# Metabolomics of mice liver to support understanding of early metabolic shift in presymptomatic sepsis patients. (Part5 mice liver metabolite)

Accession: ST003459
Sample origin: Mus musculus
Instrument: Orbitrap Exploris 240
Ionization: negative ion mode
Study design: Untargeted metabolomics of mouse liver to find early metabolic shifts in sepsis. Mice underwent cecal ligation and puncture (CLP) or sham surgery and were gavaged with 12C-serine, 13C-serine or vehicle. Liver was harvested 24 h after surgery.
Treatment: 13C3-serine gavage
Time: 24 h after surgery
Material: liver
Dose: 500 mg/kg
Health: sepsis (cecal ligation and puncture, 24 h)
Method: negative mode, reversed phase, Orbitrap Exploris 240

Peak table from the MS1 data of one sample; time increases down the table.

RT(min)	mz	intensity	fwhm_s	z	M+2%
1.42	227.894	2.9e5	3	-	-
1.42	207.837	2.6e5	3	-	-
1.42	205.840	2.4e5	3	-	-
1.42	197.902	2.2e5	3	-	-
1.42	137.899	2.0e5	3	-	-
1.42	197.808	1.7e5	3	-	-
1.42	219.845	1.6e5	3	-	-
1.42	348.859	1.6e5	8	-	-
1.42	304.869	1.5e5	4	-	-
1.42	229.874	1.2e5	3	-	-
1.42	195.811	1.2e5	3	-	-
1.42	255.822	1.1e5	3	-	-
1.42	257.819	1.0e5	3	-	-
1.42	221.842	1.0e5	3	-	-
1.42	161.850	1.0e5	3	-	-
1.42	100.934	9.6e4	4	-	-
1.42	180.974	9.5e4	13	-	-
1.42	170.833	9.2e4	4	-	-
1.42	163.847	8.9e4	3	-	-
1.42	199.805	8.3e4	3	-	-
1.42	219.863	7.9e4	3	-	-
1.42	123.902	7.6e4	3	-	-
1.42	134.988	7.0e4	13	-	-
1.42	199.899	6.5e4	3	-	-
1.42	187.874	6.5e4	4	-	-
1.42	274.859	6.4e4	8	-	-
1.42	153.913	6.1e4	3	-	-
1.42	511.793	5.9e4	3	-	-
1.42	307.856	5.6e4	8	-	-
1.42	172.830	5.5e4	4	-	-
1.42	129.867	5.1e4	3	-	-
1.43	233.078	2.5e5	4	1	-
1.44	302.147	1.1e5	4	-	-
1.45	380.168	3.6e5	2	-	-
1.45	246.110	3.4e5	3	1	-
1.45	375.050	3.3e5	2	-	-
1.45	116.072	3.1e5	3	-	-
1.45	157.931	2.5e5	3	-	-
1.45	185.947	2.1e5	3	-	-
1.45	143.952	2.0e5	3	-	-
1.45	175.942	1.9e5	3	-	-
1.45	165.040	1.6e5	3	-	-
1.45	185.057	1.6e5	3	-	-
1.45	98.061	1.5e5	3	-	-
1.45	186.934	1.2e5	3	-	-
1.45	141.936	1.2e5	3	-	-
1.45	191.020	1.1e5	3	-	-
1.45	101.024	8.1e4	5	-	-
1.45	142.944	6.9e4	3	-	-
1.45	129.019	6.3e4	3	-	-
1.45	384.073	5.8e4	5	-	-
1.45	251.955	5.4e4	3	-	-
1.47	259.986	3.4e5	4	1	10
1.47	283.078	3.3e5	4	1	6
1.47	374.042	3.1e5	3	-	-
1.47	229.937	2.6e5	3	-	-
1.47	220.083	2.4e5	5	-	-
1.47	300.990	1.9e5	3	-	-
1.47	249.958	1.8e5	3	-	-
1.47	328.037	1.7e5	3	-	-
1.47	260.089	1.5e5	3	-	-
1.47	189.940	1.4e5	3	-	-
1.47	329.045	1.3e5	3	1	24
1.47	179.056	1.2e5	3	-	-
1.47	162.982	1.2e5	26	-	-
1.47	266.088	1.2e5	5	1	-
1.47	195.051	1.1e5	5	-	-
1.47	324.094	1.1e5	3	-	-
1.47	267.994	1.1e5	3	-	-
1.47	274.105	1.0e5	3	-	-
1.47	173.057	1.0e5	3	-	-
1.47	214.989	6.9e4	3	-	-
1.47	299.919	6.5e4	3	-	-
1.47	96.046	5.9e4	3	-	-
1.47	215.996	5.6e4	3	-	-
1.48	417.917	1.5e5	3	1	-
1.48	258.979	7.2e4	4	-	-
1.49	149.045	1.2e5	3	-	-
1.49	230.022	1.0e5	3	-	-
1.49	239.930	9.7e4	3	-	-
1.50	273.910	3.9e5	3	-	-
1.50	160.842	3.3e5	4	-	-
1.50	162.839	3.3e5	4	-	-
1.50	346.944	3.1e5	3	-	-
1.50	354.976	2.8e5	3	-	-
1.50	237.934	2.7e5	3	-	-
1.50	275.907	2.5e5	3	-	-
1.50	308.971	1.9e5	3	-	-
1.50	119.035	1.7e5	5	-	-
1.50	319.000	1.7e5	3	1	-
1.50	247.962	1.6e5	3	-	-
1.50	365.005	1.4e5	3	-	-
1.50	382.921	9.7e4	3	-	-
1.51	127.870	3.6e5	3	-	-
1.51	207.837	2.6e5	4	-	-
1.51	227.894	2.4e5	3	-	-
1.51	205.840	2.4e5	4	-	-
1.51	197.902	2.1e5	3	-	-
1.51	137.899	2.1e5	3	-	-
1.51	219.845	1.6e5	5	-	-
1.51	229.874	1.2e5	3	-	-
1.51	380.924	1.2e5	3	-	-
1.51	197.808	1.2e5	5	-	-
1.51	221.843	1.1e5	4	-	-
1.51	195.811	8.4e4	3	-	-
1.51	209.834	8.1e4	4	-	-
1.51	281.924	7.6e4	3	-	-
1.51	219.863	7.4e4	5	-	-
1.51	199.899	7.1e4	3	-	-
1.51	238.875	7.1e4	4	-	-
1.51	291.952	6.9e4	3	-	-
1.51	123.902	6.8e4	3	-	-
1.51	129.867	5.9e4	4	-	-
1.51	168.836	5.6e4	5	-	-
1.52	153.913	6.2e4	5	-	-
1.53	130.062	1.8e5	2	-	-
1.53	175.942	1.4e5	3	-	-
1.53	343.995	1.3e5	18	-	-
1.53	167.002	1.2e5	3	-	-
1.53	246.110	1.2e5	3	-	-
1.53	100.934	9.6e4	3	-	-
1.53	336.092	7.9e4	3	-	-
1.53	302.055	7.7e4	3	-	-
1.55	261.073	3.8e5	3	-	-
1.55	232.932	3.6e5	3	1	-
1.55	203.068	2.9e5	3	-	-
1.55	191.020	2.8e5	3	-	-
1.55	188.942	2.8e5	3	1	-
1.55	219.099	2.4e5	3	-	-
1.55	159.078	2.3e5	2	-	-
1.55	142.051	2.0e5	3	-	-
1.55	229.937	2.0e5	3	-	-
1.55	185.057	1.7e5	2	-	-
1.55	185.947	1.5e5	3	-	-
1.55	143.952	1.4e5	3	-	-
1.55	157.931	1.4e5	3	-	-
1.55	479.000	1.4e5	2	1	-
1.55	191.050	1.2e5	2	-	-
1.55	128.035	1.2e5	3	-	-
1.55	179.056	1.2e5	3	-	-
1.55	226.996	1.2e5	3	-	-
1.55	304.115	1.1e5	2	-	-
1.55	165.040	9.1e4	3	-	-
1.55	279.066	9.0e4	3	-	-
1.55	186.934	8.6e4	3	-	-
1.55	189.940	8.6e4	3	-	-
1.55	116.072	8.5e4	3	-	-
1.55	111.009	8.3e4	2	-	-
1.55	141.936	8.1e4	3	-	-
1.55	173.009	7.8e4	2	-	-
1.55	229.049	7.5e4	2	-	-
1.55	299.919	6.9e4	7	-	-
1.55	235.076	6.6e4	5	-	-
1.55	317.111	6.4e4	3	-	-
1.55	228.994	5.6e4	2	-	-
1.56	102.949	2.7e5	12	-	-
1.56	305.013	1.9e5	3	1	-
1.56	290.088	1.0e5	3	-	-
1.56	253.131	9.4e4	3	-	-
1.57	339.838	1.1e5	6	-	-
1.59	222.910	1.4e5	3	-	-
1.59	71.014	1.1e5	3	-	-
1.59	159.011	9.3e4	4	-	-
1.59	232.939	8.4e4	3	-	-
1.59	227.937	6.7e4	3	-	-
1.59	390.870	6.1e4	4	-	-
1.59	319.947	5.2e4	2	-	-
1.60	221.902	3.3e5	4	-	-
1.60	257.879	1.8e5	4	-	-
1.60	125.018	1.6e5	3	-	-
1.60	177.913	1.2e5	4	-	-
1.60	259.876	1.1e5	4	-	-
1.60	215.937	1.1e5	4	-	-
1.60	228.081	9.5e4	4	-	-
1.61	207.051	7.0e4	4	-	-
1.63	160.842	3.9e5	4	-	-
1.63	164.836	1.3e5	12	-	-
1.63	183.848	9.5e4	4	-	-
1.63	238.858	5.4e4	6	-	-
1.64	221.842	1.3e5	12	-	-
1.64	257.819	1.1e5	13	-	-
1.65	123.902	1.1e5	4	-	-
1.65	255.822	9.3e4	13	-	-
1.66	100.934	3.8e5	3	-	-
1.66	129.936	2.6e5	5	-	-
1.66	161.850	2.1e5	11	-	-
1.66	209.834	1.5e5	11	-	-
1.66	197.808	1.4e5	11	-	-
1.66	173.926	1.1e5	5	-	-
1.66	144.923	1.1e5	5	-	-
1.66	195.811	1.1e5	11	-	-
1.66	228.846	7.2e4	11	-	-
1.66	123.878	6.9e4	11	-	-
1.66	119.908	6.5e4	5	-	-
1.66	85.947	5.9e4	5	-	-
1.66	165.844	5.7e4	11	-	-
1.69	102.949	2.6e5	8	-	-
1.70	163.847	1.7e5	11	-	-
1.70	219.863	1.3e5	11	-	-
1.70	187.874	1.3e5	11	-	-
1.70	153.913	1.2e5	10	-	-
1.70	129.867	1.1e5	10	-	-
1.70	189.871	1.1e5	10	-	-
1.70	238.875	1.0e5	11	-	-
1.70	293.885	8.8e4	10	-	-
1.70	213.873	8.5e4	10	-	-
1.70	265.890	7.0e4	10	-	-
1.70	275.919	6.6e4	10	-	-
1.70	143.884	6.4e4	10	-	-
1.70	283.856	5.4e4	7	-	-
1.72	179.936	1.2e5	11	-	-
1.74	338.859	5.9e4	11	-	-
1.74	494.790	5.7e4	11	1	76
1.75	201.136	3.6e5	3	-	-
1.75	155.874	3.1e5	6	-	-
1.75	157.872	2.1e5	9	-	-
1.75	136.863	1.7e5	8	-	-
1.75	163.941	1.6e5	11	-	-
1.75	336.859	1.5e5	9	-	-
1.75	170.941	1.3e5	56	-	-
1.75	511.793	1.1e5	11	-	-
1.75	134.988	8.7e4	28	-	-
1.75	231.871	7.5e4	11	-	-
1.75	257.914	6.3e4	14	-	-
1.75	159.869	6.1e4	8	-	-
1.75	326.830	5.8e4	9	-	-
1.75	182.897	5.4e4	9	-	-
1.76	229.874	2.0e5	11	-	-
1.76	219.845	1.9e5	12	-	-
1.76	239.903	1.3e5	13	-	-
1.76	344.866	6.5e4	13	-	-
1.77	89.024	3.3e5	6	-	-
1.77	230.115	2.8e5	4	1	-
1.77	199.899	1.4e5	11	-	-
1.77	223.902	1.0e5	10	-	-
1.77	248.904	7.6e4	11	-	-
1.77	102.934	6.6e4	16	-	-
1.77	252.916	5.6e4	10	-	-
1.78	102.949	2.9e5	6	-	-
1.78	307.856	1.2e5	11	-	-
1.78	465.787	8.7e4	11	-	-
1.78	303.913	6.3e4	10	-	-
1.78	656.715	6.1e4	9	-	-
1.78	358.209	5.8e4	3	-	-
1.78	220.909	5.2e4	10	-	-
1.79	101.941	1.2e5	26	-	-
1.81	143.935	1.1e5	26	-	-
1.81	158.908	6.2e4	11	-	-
1.82	330.072	2.5e5	3	-	-
1.82	349.120	1.9e5	3	-	-
1.82	240.937	1.3e5	5	-	-
1.82	324.036	1.2e5	2	-	-
1.82	243.942	1.1e5	3	-	-
1.82	373.927	1.0e5	3	-	-
1.82	278.049	9.8e4	3	-	-
1.82	103.920	8.5e4	6	-	-
1.82	329.990	8.4e4	3	-	-
1.82	208.972	7.4e4	3	-	-
1.82	303.005	7.4e4	3	-	-
1.82	335.076	6.9e4	3	-	-
1.82	349.058	6.7e4	3	-	-
1.82	87.925	6.5e4	4	-	-
1.82	215.009	6.1e4	3	-	-
1.82	218.013	5.8e4	3	-	-
1.82	234.007	5.5e4	3	-	-
1.82	479.006	5.2e4	3	-	-
1.82	185.947	5.1e4	10	-	-
1.83	400.055	3.7e5	3	1	-
1.83	251.973	3.6e5	3	-	-
1.83	446.061	3.4e5	3	1	-
1.83	419.933	3.4e5	3	1	-
1.83	361.136	3.4e5	3	1	-
1.83	250.965	2.4e5	4	-	-
1.83	241.944	1.4e5	3	-	-
1.83	286.062	1.3e5	3	-	-
1.83	653.940	1.3e5	3	-	-
1.83	253.970	1.1e5	3	-	-
1.83	205.968	1.0e5	3	-	-
1.83	452.119	9.8e4	3	1	29
1.83	242.015	9.6e4	3	-	-
1.83	307.000	9.1e4	4	-	-
1.83	252.962	9.1e4	4	-	-
1.83	318.953	8.3e4	4	-	-
1.83	242.934	8.2e4	4	-	-
1.83	345.045	7.6e4	3	-	-
1.83	319.961	6.8e4	3	-	-
1.83	407.932	6.7e4	3	-	-
1.83	232.041	6.6e4	3	-	-
1.83	89.941	6.1e4	3	-	-
1.83	274.980	5.9e4	3	-	-
1.83	284.992	5.8e4	3	-	-
1.83	215.996	5.7e4	3	-	-
1.83	378.929	5.7e4	4	-	-
1.84	102.949	3.0e5	20	-	-
1.84	276.139	2.1e5	3	-	-
1.84	328.982	2.0e5	5	-	-
1.84	126.881	1.8e5	11	-	-
1.84	416.142	1.2e5	5	1	-
1.84	128.878	1.2e5	15	-	-
1.84	582.866	1.1e5	5	1	-
1.84	374.987	8.4e4	4	-	-
1.84	349.868	8.1e4	16	-	-
1.84	273.972	5.9e4	4	-	-
1.84	213.918	5.7e4	6	-	-
1.84	276.913	5.3e4	5	-	-
1.86	123.902	1.4e5	24	-	-
1.86	162.893	5.7e4	28	-	-
1.86	285.103	5.5e4	2	-	-
1.87	465.787	8.0e4	14	-	-
1.87	494.790	6.2e4	14	-	-
1.89	89.024	3.9e5	10	-	-
1.89	381.091	2.1e5	3	-	-
1.89	180.900	1.4e5	14	-	-
1.89	136.910	1.3e5	23	-	-
1.90	337.997	1.5e5	3	-	-
1.90	348.026	1.4e5	3	-	-
1.90	170.871	1.4e5	21	-	-
1.90	329.966	1.3e5	3	-	-
1.90	173.093	6.9e4	3	-	-
1.90	303.029	5.7e4	3	-	-
1.90	339.994	5.3e4	2	-	-
1.91	272.173	3.5e5	3	-	-
1.91	183.848	1.2e5	8	-	-
1.91	185.845	7.1e4	9	-	-
1.91	189.858	6.3e4	15	-	-
1.92	272.958	1.7e5	3	-	-
1.92	258.979	1.4e5	2	-	-
1.92	304.984	1.3e5	3	-	-
1.92	128.035	9.9e4	3	-	-
1.92	463.923	8.3e4	2	-	-
1.92	284.927	7.5e4	2	-	-
1.92	262.929	7.4e4	2	-	-
1.92	199.805	6.7e4	14	-	-
1.92	168.836	6.2e4	13	-	-
1.92	372.971	5.2e4	2	-	-
1.93	229.874	1.9e5	14	-	-
1.93	164.836	1.2e5	15	-	-
1.93	305.992	1.0e5	3	-	-
1.93	238.858	6.9e4	9	-	-
1.93	172.830	6.8e4	12	-	-
1.94	172.868	1.0e5	23	-	-
1.94	187.861	9.8e4	9	-	-
1.94	256.955	9.3e4	14	-	-
1.94	376.136	7.8e4	3	-	-
1.95	244.167	8.5e4	3	-	-
1.97	100.934	3.3e5	3	-	-
1.97	129.936	2.6e5	3	-	-
1.97	327.966	2.3e5	4	1	-
1.97	209.834	1.7e5	10	-	-
1.97	197.808	1.6e5	13	-	-
1.97	331.199	1.5e5	3	1	-
1.97	195.811	1.3e5	13	-	-
1.97	257.819	1.0e5	12	-	-
1.97	173.926	1.0e5	7	-	-
1.97	144.923	1.0e5	8	-	-
1.97	255.822	1.0e5	13	-	-
1.97	228.846	8.0e4	13	-	-
1.97	293.885	8.0e4	14	-	-
1.97	283.856	7.4e4	9	-	-
1.97	85.947	7.3e4	3	-	-
1.97	119.908	7.2e4	3	-	-
1.97	355.910	6.6e4	3	-	-
1.97	353.913	6.1e4	3	-	-
1.99	219.845	2.2e5	13	-	-
1.99	221.842	1.4e5	13	-	-
1.99	265.851	6.7e4	12	-	-
1.99	231.871	6.7e4	14	-	-
2.03	161.850	2.1e5	10	-	-
2.03	163.847	2.1e5	11	-	-
2.03	219.863	1.9e5	7	-	-
2.03	187.874	1.8e5	10	-	-
2.03	199.899	1.6e5	10	-	-
2.03	189.870	1.1e5	13	-	-
2.03	238.875	1.1e5	14	-	-
2.03	223.902	9.6e4	14	-	-
2.03	213.873	9.1e4	10	-	-
2.03	133.907	8.7e4	14	-	-
2.03	143.884	8.0e4	7	-	-
2.03	123.878	7.9e4	13	-	-
2.03	165.844	7.5e4	9	-	-
2.03	248.904	7.2e4	14	-	-
2.03	119.907	6.0e4	3	-	-
2.03	303.913	5.9e4	14	-	-
2.03	252.916	5.7e4	13	-	-
2.04	153.912	1.1e5	13	-	-
2.04	307.856	1.1e5	14	-	-
2.04	511.793	1.0e5	14	-	-
2.04	148.879	7.6e4	15	-	-
2.04	91.912	7.1e4	14	-	-
2.04	265.890	6.7e4	7	-	-
2.04	656.715	6.6e4	6	1	-
2.04	102.934	6.1e4	16	-	-
2.04	275.919	5.9e4	7	-	-
2.04	338.859	5.6e4	14	-	-
2.04	169.907	5.5e4	9	-	-
2.05	187.072	7.4e4	4	-	-
2.07	201.957	9.2e4	3	-	-
2.07	157.968	5.4e4	2	-	-
2.08	215.886	2.0e5	6	-	-
2.08	233.947	1.2e5	6	-	-
